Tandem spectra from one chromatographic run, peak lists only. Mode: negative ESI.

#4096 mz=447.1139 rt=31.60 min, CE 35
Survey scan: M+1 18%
mz | 151.003 | 151.992 | 153.059 | 160.938 | 163.025 | 177.038 | 179.093 | 193.168 | 206.951 | 218.976 | 271.155 | 279.304 | 297.152 | 315.133 | 401.190 | 402.236 | 403.263 | 429.268
rel_int | 18 | 55 | 10 | 28 | 44 | 30 | 26 | 10 | 35 | 12 | 55 | 10 | 18 | 94 | 19 | 100 | 54 | 32

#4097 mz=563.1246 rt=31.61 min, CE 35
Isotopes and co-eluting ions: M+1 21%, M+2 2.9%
mz | 519.279 | 520.229
rel_int | 7 | 100

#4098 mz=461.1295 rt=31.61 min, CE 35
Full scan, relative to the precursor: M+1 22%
mz | 136.990 | 158.960 | 161.003 | 177.149 | 192.983 | 221.055 | 253.219 | 255.102 | 298.959 | 323.195 | 329.208 | 337.228 | 343.234 | 355.110 | 414.740 | 417.305 | 443.252
rel_int | 34 | 4 | 27 | 3 | 9 | 5 | 9 | 12 | 5 | 4 | 5 | 18 | 3 | 34 | 9 | 100 | 12

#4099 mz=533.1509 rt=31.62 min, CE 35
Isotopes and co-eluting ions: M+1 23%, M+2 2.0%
mz | 175.109 | 195.081 | 337.158 | 347.381 | 357.153 | 399.061 | 445.309 | 447.331 | 451.496 | 471.427 | 473.457 | 489.367 | 501.480 | 515.366
rel_int | 3 | 100 | 31 | 2 | 11 | 3 | 3 | 4 | 3 | 10 | 4 | 5 | 2 | 15

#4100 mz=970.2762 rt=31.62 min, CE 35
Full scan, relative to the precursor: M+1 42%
mz | 272.061 | 535.143 | 596.335 | 653.373 | 696.638 | 697.255 | 797.408 | 841.299 | 877.453 | 908.272 | 925.566 | 926.325 | 935.265 | 951.533 | 952.309
rel_int | 4 | 9 | 2 | 25 | 20 | 100 | 15 | 43 | 3 | 21 | 7 | 58 | 4 | 4 | 51

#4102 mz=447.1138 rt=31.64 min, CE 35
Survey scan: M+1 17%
mz | 134.942 | 151.079 | 152.060 | 152.957 | 161.042 | 163.033 | 176.990 | 179.087 | 207.080 | 219.086 | 225.164 | 271.161 | 297.103 | 315.197 | 401.235 | 402.221 | 403.210 | 429.287
rel_int | 8 | 14 | 37 | 12 | 17 | 41 | 23 | 19 | 22 | 16 | 7 | 46 | 12 | 92 | 10 | 100 | 49 | 19

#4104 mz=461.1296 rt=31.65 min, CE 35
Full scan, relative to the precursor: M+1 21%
mz | 136.986 | 143.107 | 160.946 | 178.904 | 192.914 | 203.121 | 221.136 | 253.122 | 255.106 | 299.137 | 322.999 | 325.155 | 329.238 | 337.205 | 355.074 | 415.076 | 417.255 | 443.077
rel_int | 35 | 5 | 30 | 4 | 5 | 4 | 7 | 19 | 20 | 5 | 8 | 6 | 7 | 43 | 45 | 21 | 100 | 11

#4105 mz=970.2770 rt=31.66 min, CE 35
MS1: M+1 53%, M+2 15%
mz | 272.237 | 517.264 | 535.376 | 653.295 | 697.335 | 797.133 | 841.372 | 908.443 | 925.976 | 926.578 | 952.286
rel_int | 2 | 2 | 3 | 11 | 100 | 12 | 35 | 6 | 15 | 24 | 45

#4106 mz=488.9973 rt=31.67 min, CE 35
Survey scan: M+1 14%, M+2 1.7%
mz | 324.909 | 407.144 | 408.104 | 445.142
rel_int | 3 | 58 | 100 | 6

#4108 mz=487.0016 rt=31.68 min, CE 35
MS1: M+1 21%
mz | 306.099 | 322.988 | 405.140 | 407.132
rel_int | 3 | 7 | 94 | 100

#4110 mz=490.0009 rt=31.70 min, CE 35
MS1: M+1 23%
mz | 243.070 | 325.011 | 407.151 | 408.137 | 445.267
rel_int | 2 | 4 | 100 | 59 | 5

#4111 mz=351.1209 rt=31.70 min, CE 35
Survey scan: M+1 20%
mz | 126.992 | 137.992 | 171.081 | 183.044 | 184.165 | 189.053 | 213.189 | 231.123 | 259.169 | 261.204 | 289.109 | 291.245 | 303.142 | 307.155 | 321.173 | 333.115
rel_int | 2 | 2 | 3 | 3 | 5 | 50 | 3 | 12 | 10 | 9 | 100 | 25 | 11 | 18 | 5 | 35

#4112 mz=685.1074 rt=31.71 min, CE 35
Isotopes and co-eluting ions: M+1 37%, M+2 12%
mz | 225.091 | 285.105 | 308.127 | 329.031 | 641.183
rel_int | 2 | 99 | 5 | 4 | 100

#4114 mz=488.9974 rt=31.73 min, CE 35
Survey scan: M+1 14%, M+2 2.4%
mz | 324.995 | 407.135 | 408.135
rel_int | 3 | 100 | 31

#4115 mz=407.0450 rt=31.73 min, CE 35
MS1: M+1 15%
mz | 243.065 | 389.330
rel_int | 100 | 6

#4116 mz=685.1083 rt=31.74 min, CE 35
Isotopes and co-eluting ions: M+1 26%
mz | 285.066 | 308.367 | 329.058 | 599.195 | 641.193 | 667.328
rel_int | 97 | 2 | 6 | 3 | 100 | 3

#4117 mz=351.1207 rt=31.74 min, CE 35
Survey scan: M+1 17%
mz | 126.972 | 171.047 | 183.126 | 184.099 | 189.050 | 231.084 | 259.258 | 261.096 | 277.206 | 289.177 | 291.149 | 303.237 | 305.057 | 307.038 | 321.172 | 333.091
rel_int | 2 | 3 | 3 | 5 | 53 | 15 | 13 | 3 | 3 | 100 | 14 | 14 | 3 | 19 | 5 | 32

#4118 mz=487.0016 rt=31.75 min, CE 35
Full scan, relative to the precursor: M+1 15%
mz | 243.171 | 323.070 | 405.146 | 407.106 | 442.237 | 469.007
rel_int | 2 | 6 | 93 | 100 | 4 | 3

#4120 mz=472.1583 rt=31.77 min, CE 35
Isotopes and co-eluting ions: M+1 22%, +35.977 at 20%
mz | 300.125 | 343.097 | 356.228 | 385.241 | 404.235 | 411.293 | 429.137 | 454.219
rel_int | 41 | 27 | 2 | 9 | 100 | 9 | 21 | 21

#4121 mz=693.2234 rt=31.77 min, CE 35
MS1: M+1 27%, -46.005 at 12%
mz | 221.039 | 262.752 | 290.984 | 304.993 | 323.081 | 393.342 | 455.352 | 496.350 | 503.010 | 511.121 | 555.047 | 565.392 | 567.508 | 605.546 | 623.552 | 641.062 | 649.473 | 675.297
rel_int | 82 | 41 | 40 | 35 | 29 | 28 | 24 | 40 | 22 | 29 | 66 | 34 | 24 | 41 | 23 | 43 | 100 | 83

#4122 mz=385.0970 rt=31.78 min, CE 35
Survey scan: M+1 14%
mz | 122.886 | 179.006 | 205.012 | 222.992 | 295.017 | 310.026 | 324.098 | 325.000 | 339.230 | 343.044 | 355.186 | 366.339 | 367.234
rel_int | 100 | 2 | 9 | 68 | 2 | 3 | 3 | 6 | 72 | 2 | 2 | 2 | 12

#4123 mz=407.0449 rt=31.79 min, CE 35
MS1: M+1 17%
mz | 242.983 | 319.180 | 389.332
rel_int | 100 | 3 | 7

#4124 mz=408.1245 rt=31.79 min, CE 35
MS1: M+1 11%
mz | 128.003 | 142.870 | 179.107 | 209.983 | 243.022 | 244.098 | 254.109 | 272.087 | 279.113 | 290.082 | 308.128 | 362.141 | 364.274 | 371.239 | 389.382 | 390.211
rel_int | 5 | 4 | 13 | 7 | 61 | 40 | 77 | 100 | 7 | 11 | 80 | 4 | 2 | 3 | 30 | 33

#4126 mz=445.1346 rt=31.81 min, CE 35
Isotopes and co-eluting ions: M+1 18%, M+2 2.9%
mz | 161.038 | 269.017 | 401.222
rel_int | 8 | 4 | 100

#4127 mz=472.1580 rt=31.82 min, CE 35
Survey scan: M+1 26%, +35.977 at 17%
mz | 300.136 | 343.059 | 356.352 | 385.233 | 386.332 | 404.257 | 411.324 | 429.308 | 454.227
rel_int | 44 | 23 | 2 | 7 | 3 | 100 | 9 | 14 | 23

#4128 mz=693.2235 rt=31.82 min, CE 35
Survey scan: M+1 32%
mz | 221.164 | 291.127 | 304.922 | 322.976 | 399.164 | 411.292 | 443.182 | 451.498 | 466.421 | 469.443 | 516.287 | 553.324 | 570.212 | 602.587 | 633.734 | 649.112 | 662.895 | 675.303
rel_int | 52 | 22 | 21 | 27 | 26 | 23 | 24 | 24 | 33 | 37 | 35 | 23 | 22 | 49 | 43 | 100 | 27 | 73

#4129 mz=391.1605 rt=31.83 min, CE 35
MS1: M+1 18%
mz | 161.022 | 178.888 | 183.145 | 258.894 | 267.226 | 269.322 | 271.217 | 287.052 | 303.196 | 345.056 | 346.087 | 346.968 | 361.232 | 363.110 | 373.271
rel_int | 23 | 5 | 3 | 3 | 2 | 2 | 3 | 3 | 2 | 100 | 2 | 4 | 3 | 4 | 3

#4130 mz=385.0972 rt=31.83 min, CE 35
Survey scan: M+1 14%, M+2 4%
mz | 122.962 | 134.946 | 205.045 | 223.009 | 325.278 | 339.169 | 343.186 | 367.193
rel_int | 100 | 2 | 16 | 64 | 3 | 69 | 3 | 10

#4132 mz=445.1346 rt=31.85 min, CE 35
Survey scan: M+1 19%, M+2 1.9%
mz | 161.015 | 268.902 | 401.297
rel_int | 9 | 4 | 100

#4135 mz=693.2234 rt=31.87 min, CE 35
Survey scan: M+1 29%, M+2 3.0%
mz | 220.853 | 242.971 | 305.098 | 322.843 | 333.197 | 345.009 | 351.377 | 487.082 | 555.260 | 556.652 | 602.292 | 631.638 | 648.858 | 649.481 | 657.253 | 669.996 | 674.328 | 675.291
rel_int | 46 | 66 | 91 | 26 | 24 | 26 | 66 | 71 | 22 | 25 | 70 | 29 | 77 | 67 | 38 | 31 | 24 | 100

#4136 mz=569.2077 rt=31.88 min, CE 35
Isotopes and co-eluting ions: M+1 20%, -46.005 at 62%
mz | 192.992 | 230.841 | 323.169 | 358.280 | 407.304 | 419.117 | 421.209 | 432.492 | 435.002 | 440.167 | 479.429 | 481.263 | 497.316 | 501.421 | 523.103 | 525.473 | 551.100 | 551.861
rel_int | 14 | 15 | 6 | 12 | 100 | 9 | 11 | 9 | 8 | 10 | 18 | 14 | 8 | 8 | 33 | 39 | 60 | 9

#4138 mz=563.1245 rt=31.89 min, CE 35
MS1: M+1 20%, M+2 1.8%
mz | 519.237
rel_int | 100

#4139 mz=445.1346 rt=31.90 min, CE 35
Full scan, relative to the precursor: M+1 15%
mz | 161.059 | 268.952 | 401.279
rel_int | 7 | 5 | 100

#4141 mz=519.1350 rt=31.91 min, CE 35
mz | 275.219 | 329.304 | 343.159 | 379.147 | 415.139 | 437.151 | 445.262 | 457.081 | 459.233 | 473.245 | 474.408 | 483.526 | 501.294
rel_int | 2 | 2 | 5 | 6 | 11 | 100 | 8 | 3 | 5 | 2 | 12 | 2 | 9

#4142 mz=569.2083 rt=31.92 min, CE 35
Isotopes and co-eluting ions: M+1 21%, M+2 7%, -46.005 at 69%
mz | 235.192 | 340.418 | 351.178 | 368.256 | 393.375 | 405.269 | 407.253 | 421.224 | 429.410 | 473.916 | 479.055 | 483.145 | 493.441 | 509.478 | 523.145 | 525.147 | 533.099 | 551.208
rel_int | 28 | 17 | 10 | 7 | 19 | 8 | 86 | 21 | 7 | 8 | 19 | 15 | 11 | 12 | 64 | 100 | 13 | 41

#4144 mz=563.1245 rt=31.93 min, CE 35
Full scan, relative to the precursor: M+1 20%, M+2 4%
mz | 519.293
rel_int | 100

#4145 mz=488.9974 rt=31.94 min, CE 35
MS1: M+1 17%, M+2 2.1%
mz | 324.969 | 407.114
rel_int | 3 | 100

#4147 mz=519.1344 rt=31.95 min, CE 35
mz | 223.093 | 301.246 | 308.042 | 329.281 | 376.220 | 415.107 | 429.159 | 437.121 | 445.044 | 459.150 | 472.966 | 474.450 | 501.147
rel_int | 2 | 4 | 2 | 3 | 2 | 7 | 2 | 100 | 4 | 3 | 4 | 8 | 6

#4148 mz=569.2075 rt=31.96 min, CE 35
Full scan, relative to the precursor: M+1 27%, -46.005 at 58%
mz | 345.344 | 347.347 | 361.186 | 387.124 | 391.232 | 407.270 | 421.063 | 437.012 | 446.411 | 453.228 | 463.143 | 477.362 | 483.453 | 487.529 | 491.156 | 523.313 | 525.212 | 551.249
rel_int | 31 | 28 | 25 | 30 | 30 | 94 | 17 | 22 | 24 | 16 | 41 | 19 | 55 | 42 | 39 | 100 | 45 | 42

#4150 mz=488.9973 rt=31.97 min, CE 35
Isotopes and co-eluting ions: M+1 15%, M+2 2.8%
mz | 325.029 | 407.128
rel_int | 3 | 100

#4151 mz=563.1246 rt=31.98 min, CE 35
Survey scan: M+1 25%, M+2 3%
mz | 519.306
rel_int | 100

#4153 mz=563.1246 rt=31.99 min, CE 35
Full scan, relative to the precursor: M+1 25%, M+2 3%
mz | 397.241 | 478.138 | 518.705 | 519.693 | 520.346 | 533.295 | 534.529 | 545.847
rel_int | 3 | 2 | 7 | 10 | 100 | 2 | 4 | 3

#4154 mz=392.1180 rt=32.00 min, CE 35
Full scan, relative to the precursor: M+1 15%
mz | 113.014 | 143.022 | 158.998 | 160.976 | 162.029 | 165.089 | 179.042 | 237.198 | 243.151 | 305.155 | 308.172 | 345.108 | 346.187 | 347.412 | 348.326 | 362.250 | 363.248 | 374.239
rel_int | 10 | 7 | 14 | 100 | 3 | 6 | 5 | 3 | 2 | 25 | 5 | 61 | 50 | 4 | 11 | 3 | 5 | 3

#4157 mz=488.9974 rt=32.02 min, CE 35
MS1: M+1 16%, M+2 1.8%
mz | 325.033 | 407.131
rel_int | 3 | 100

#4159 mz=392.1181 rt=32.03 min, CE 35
mz | 112.944 | 125.014 | 143.021 | 159.014 | 161.025 | 162.113 | 179.054 | 230.235 | 272.119 | 305.177 | 308.234 | 343.970 | 345.178 | 346.194 | 348.194 | 353.373 | 360.441 | 374.216
rel_int | 9 | 3 | 11 | 19 | 100 | 5 | 3 | 4 | 4 | 23 | 7 | 4 | 76 | 77 | 18 | 7 | 3 | 12

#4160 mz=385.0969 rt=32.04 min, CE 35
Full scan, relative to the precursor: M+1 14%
mz | 122.892 | 205.037 | 207.049 | 223.056 | 247.019 | 275.135 | 295.150 | 322.200 | 325.021 | 339.152 | 341.230 | 367.202
rel_int | 100 | 13 | 2 | 60 | 2 | 3 | 2 | 3 | 3 | 100 | 4 | 16

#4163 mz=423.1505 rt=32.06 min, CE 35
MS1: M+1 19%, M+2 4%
mz | 173.048 | 174.975 | 191.017 | 204.888 | 215.156 | 240.867 | 247.108 | 260.983 | 300.854 | 319.184 | 335.203 | 337.110 | 361.251 | 363.256 | 377.065 | 379.338 | 393.100 | 405.238
rel_int | 12 | 28 | 14 | 4 | 6 | 8 | 3 | 12 | 4 | 7 | 11 | 4 | 10 | 70 | 8 | 13 | 5 | 100

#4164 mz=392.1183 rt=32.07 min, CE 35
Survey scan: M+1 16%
mz | 113.138 | 124.967 | 143.006 | 158.952 | 161.037 | 184.100 | 211.006 | 230.074 | 305.066 | 308.217 | 330.250 | 345.089 | 346.216 | 348.221 | 356.225 | 362.333 | 373.291 | 374.155
rel_int | 3 | 5 | 13 | 29 | 100 | 4 | 4 | 6 | 14 | 11 | 5 | 49 | 58 | 17 | 5 | 4 | 7 | 12

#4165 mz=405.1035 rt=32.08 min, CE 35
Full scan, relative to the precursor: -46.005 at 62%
mz | 166.954 | 168.101 | 179.118 | 223.249 | 227.190 | 229.046 | 233.149 | 240.958 | 263.018 | 300.973 | 307.105 | 325.053 | 332.066 | 359.262 | 361.038 | 369.063 | 386.434 | 387.221
rel_int | 9 | 5 | 5 | 4 | 4 | 6 | 5 | 100 | 6 | 7 | 4 | 4 | 4 | 17 | 74 | 4 | 12 | 7

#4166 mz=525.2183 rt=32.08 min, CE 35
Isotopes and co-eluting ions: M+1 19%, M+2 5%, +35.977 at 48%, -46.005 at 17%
mz | 166.971 | 283.318 | 311.266 | 327.085 | 345.294 | 361.066 | 363.148 | 403.070 | 417.204 | 429.172 | 439.376 | 445.500 | 454.389 | 479.291 | 481.153 | 495.417 | 497.217 | 507.352
rel_int | 6 | 8 | 6 | 9 | 9 | 15 | 16 | 9 | 7 | 8 | 9 | 8 | 7 | 100 | 11 | 16 | 13 | 27

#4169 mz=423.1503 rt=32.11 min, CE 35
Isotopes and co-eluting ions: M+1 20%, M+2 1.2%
mz | 142.916 | 156.985 | 173.050 | 175.034 | 178.975 | 190.987 | 215.144 | 242.959 | 305.138 | 335.184 | 341.302 | 343.205 | 361.305 | 363.121 | 377.154 | 387.349 | 389.061 | 405.193
rel_int | 5 | 16 | 32 | 45 | 8 | 5 | 14 | 6 | 8 | 5 | 8 | 4 | 16 | 65 | 6 | 7 | 4 | 100

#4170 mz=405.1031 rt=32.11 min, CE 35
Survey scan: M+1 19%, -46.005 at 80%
mz | 167.114 | 241.029 | 257.018 | 262.969 | 272.972 | 317.275 | 318.169 | 319.169 | 333.224 | 343.003 | 345.198 | 359.090 | 361.315 | 362.168 | 375.227 | 386.170 | 387.140 | 388.121
rel_int | 11 | 100 | 4 | 5 | 5 | 8 | 4 | 6 | 4 | 4 | 7 | 27 | 38 | 4 | 8 | 7 | 31 | 5

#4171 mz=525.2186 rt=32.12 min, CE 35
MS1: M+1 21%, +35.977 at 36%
mz | 186.136 | 188.800 | 201.179 | 273.087 | 313.071 | 345.269 | 349.400 | 361.178 | 363.246 | 393.400 | 409.167 | 427.509 | 431.144 | 436.191 | 441.407 | 479.201 | 481.281 | 507.123
rel_int | 4 | 8 | 6 | 6 | 9 | 5 | 11 | 9 | 27 | 5 | 9 | 4 | 4 | 7 | 4 | 100 | 19 | 11

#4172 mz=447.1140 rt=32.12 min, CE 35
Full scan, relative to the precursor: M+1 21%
mz | 152.975 | 297.167 | 315.223 | 316.209 | 402.277 | 403.341
rel_int | 8 | 5 | 100 | 3 | 2 | 2

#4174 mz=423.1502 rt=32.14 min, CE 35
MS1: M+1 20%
mz | 143.042 | 149.034 | 157.009 | 161.041 | 173.087 | 175.012 | 179.106 | 191.054 | 193.176 | 215.046 | 305.263 | 337.153 | 361.308 | 363.214 | 376.732 | 387.311 | 404.235 | 405.288
rel_int | 10 | 4 | 24 | 4 | 23 | 46 | 7 | 5 | 4 | 12 | 14 | 6 | 12 | 72 | 5 | 10 | 9 | 100

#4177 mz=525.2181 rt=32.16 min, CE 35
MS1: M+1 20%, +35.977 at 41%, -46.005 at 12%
mz | 281.007 | 311.074 | 315.233 | 343.082 | 349.375 | 361.068 | 363.266 | 391.360 | 405.136 | 409.082 | 454.282 | 463.851 | 479.200 | 481.433 | 489.269 | 505.175 | 507.211 | 508.315
rel_int | 11 | 6 | 6 | 7 | 12 | 7 | 51 | 8 | 13 | 10 | 18 | 7 | 100 | 27 | 11 | 9 | 56 | 14

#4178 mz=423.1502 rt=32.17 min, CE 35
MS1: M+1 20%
mz | 129.030 | 131.977 | 157.011 | 173.069 | 175.015 | 176.204 | 179.030 | 191.002 | 192.050 | 306.371 | 361.116 | 363.347 | 364.310 | 378.245 | 379.446 | 387.252 | 405.317 | 406.251
rel_int | 10 | 9 | 21 | 40 | 35 | 14 | 14 | 9 | 9 | 17 | 14 | 67 | 44 | 9 | 9 | 18 | 100 | 60

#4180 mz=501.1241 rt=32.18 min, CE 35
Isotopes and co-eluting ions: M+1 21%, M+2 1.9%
mz | 162.962 | 175.058 | 306.150 | 325.183 | 337.196 | 439.369 | 455.009 | 457.249 | 482.420 | 483.307
rel_int | 100 | 3 | 3 | 9 | 14 | 6 | 4 | 4 | 3 | 15

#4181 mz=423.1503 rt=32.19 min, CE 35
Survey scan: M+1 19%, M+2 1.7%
mz | 131.051 | 156.987 | 157.818 | 173.086 | 175.047 | 178.972 | 191.118 | 214.954 | 305.216 | 306.243 | 337.245 | 343.383 | 361.337 | 363.171 | 364.221 | 388.230 | 405.242 | 406.333
rel_int | 13 | 22 | 5 | 31 | 56 | 8 | 15 | 5 | 19 | 6 | 6 | 6 | 11 | 77 | 25 | 5 | 100 | 55

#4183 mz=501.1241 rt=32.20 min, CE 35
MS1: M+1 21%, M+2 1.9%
mz | 163.011 | 164.042 | 174.897 | 308.065 | 319.161 | 325.109 | 337.140 | 338.055 | 355.231 | 439.216 | 457.265 | 472.437 | 483.210 | 484.287
rel_int | 100 | 14 | 6 | 6 | 2 | 12 | 18 | 2 | 2 | 4 | 2 | 2 | 14 | 21

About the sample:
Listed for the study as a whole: Petroselinum crispum, blank sample
Mass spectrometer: LTQ-FT (Thermo Fisher Scientific)
Run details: cultivar: Paramount; treatment: cultivation shelf grown, 34S labeled; organism: Petroselinum crispum
Project: LC-MS analysis of parsley
Repository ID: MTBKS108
